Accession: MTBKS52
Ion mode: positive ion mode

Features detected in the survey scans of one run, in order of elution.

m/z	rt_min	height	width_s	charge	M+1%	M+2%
171.998	7.09	1.3e1	5	-	-	-
529.160	7.09	1.2e1	5	-	-	-
157.995	7.09	7.1e0	3	-	-	-
839.261	7.10	7.1e0	7	-	-	-
114.972	7.11	7.4e0	6	-	-	-
133.106	7.12	1.7e1	3	-	-	-
149.136	7.13	4.2e1	6	-	-	-
714.381	7.13	2.1e1	4	-	-	-
111.992	7.13	1.5e1	3	-	-	-
142.961	7.13	8.3e0	3	-	-	-
352.233	7.14	4.2e1	3	-	-	-
112.518	7.14	6.1e0	4	-	-	-
301.075	7.15	1.8e1	4	-	-	-
142.969	7.15	1.6e1	5	-	-	-
171.993	7.15	1.2e1	4	-	-	-
475.348	7.15	7.1e0	4	-	-	-
153.013	7.15	6.1e0	6	-	-	-
159.971	7.16	1.3e1	5	-	-	-
145.935	7.16	1.0e1	5	-	-	-
112.988	7.16	6.3e0	5	-	-	-
128.959	7.17	4.1e1	3	-	-	-
297.228	7.17	1.2e1	3	-	-	-
159.120	7.18	9.4e0	4	-	-	-
195.146	7.20	4.5e1	3	-	-	-
387.163	7.20	1.6e1	3	-	-	-
155.006	7.22	3.8e1	4	-	-	-
112.017	7.22	3.5e1	3	-	-	-
142.965	7.22	1.2e1	5	-	-	-
169.987	7.23	1.4e1	4	-	-	-
131.977	7.23	7.1e0	6	-	-	-
113.021	7.25	7.1e0	5	-	-	-
182.990	7.26	3.2e1	3	-	-	-
156.971	7.26	1.1e1	6	-	-	-
186.964	7.27	3.6e1	5	-	-	-
159.976	7.28	1.3e1	3	-	-	-
107.076	7.28	6.1e0	4	-	-	-
102.037	7.29	6.1e0	4	-	-	-
115.969	7.30	1.7e1	8	-	-	-
147.968	7.30	6.1e0	4	-	-	-
169.982	7.31	1.8e1	7	-	-	-
112.525	7.31	6.1e0	3	-	-	-
143.968	7.32	1.9e1	5	-	-	-
156.014	7.32	9.1e0	5	-	-	-
528.159	7.33	2.2e1	3	-	-	-
145.930	7.33	8.1e0	7	-	-	-
100.512	7.34	2.1e1	19	-	-	-
241.893	7.34	1.8e1	6	-	-	-
185.992	7.37	1.7e1	8	-	-	-
182.989	7.38	4.2e1	14	-	-	-
112.018	7.38	3.7e1	10	-	-	-
149.958	7.38	1.6e1	7	-	-	-
201.012	7.40	3.7e1	25	-	-	-
241.894	7.40	2.2e1	5	-	-	-
139.971	7.40	1.8e1	6	-	-	-
171.995	7.40	1.4e1	12	-	-	-
143.964	7.41	1.3e1	4	-	-	-
110.022	7.42	3.1e1	25	-	-	-
141.003	7.42	7.0e0	5	-	-	-
113.018	7.43	8.1e0	3	-	-	-
130.009	7.43	8.1e0	5	-	-	-
159.971	7.44	1.4e1	3	-	-	-
112.019	7.45	3.8e1	7	-	-	-
117.965	7.45	9.1e0	5	-	-	-
130.014	7.46	8.2e0	5	-	-	-
283.074	7.47	2.6e1	6	-	-	-
155.005	7.48	4.4e1	5	-	-	-
186.964	7.48	4.6e1	9	-	-	-
193.128	7.48	9.1e0	3	-	-	-
156.986	7.49	1.1e1	4	-	-	-
287.060	7.49	8.1e0	4	-	-	-
155.001	7.51	4.5e1	7	-	-	-
123.126	7.51	8.1e0	5	-	-	-
557.180	7.52	6.1e0	4	-	-	-
138.980	7.53	6.1e0	4	-	-	-
387.174	7.54	3.8e1	7	-	-	-
354.247	7.54	3.6e1	4	-	-	-
612.302	7.54	2.8e1	6	-	-	-
196.148	7.54	2.7e1	2	-	-	-
683.468	7.54	9.1e0	6	-	-	-
114.969	7.54	6.1e0	5	-	-	-
177.132	7.55	2.2e1	4	-	-	-
130.012	7.55	6.1e0	4	-	-	-
182.990	7.56	3.3e1	3	-	-	-
213.156	7.56	2.6e1	5	-	-	-
150.136	7.56	1.0e1	3	-	-	-
151.119	7.56	9.7e0	4	-	-	-
307.090	7.57	5.1e1	7	-	-	-
613.307	7.57	2.2e1	5	-	-	-
389.173	7.57	1.2e1	4	-	-	-
211.137	7.57	1.1e1	4	-	-	-
172.001	7.57	9.1e0	4	-	-	-
387.183	7.58	3.3e1	8	-	-	-
145.962	7.58	8.1e0	7	-	-	-
111.986	7.59	2.4e1	4	-	-	-
121.102	7.59	7.1e0	4	-	-	-
129.955	7.59	6.1e0	4	-	-	-
115.969	7.59	1.6e1	7	-	-	-
143.963	7.62	1.3e1	7	-	-	-
185.992	7.62	1.1e1	4	-	-	-
114.973	7.62	7.1e0	4	-	-	-
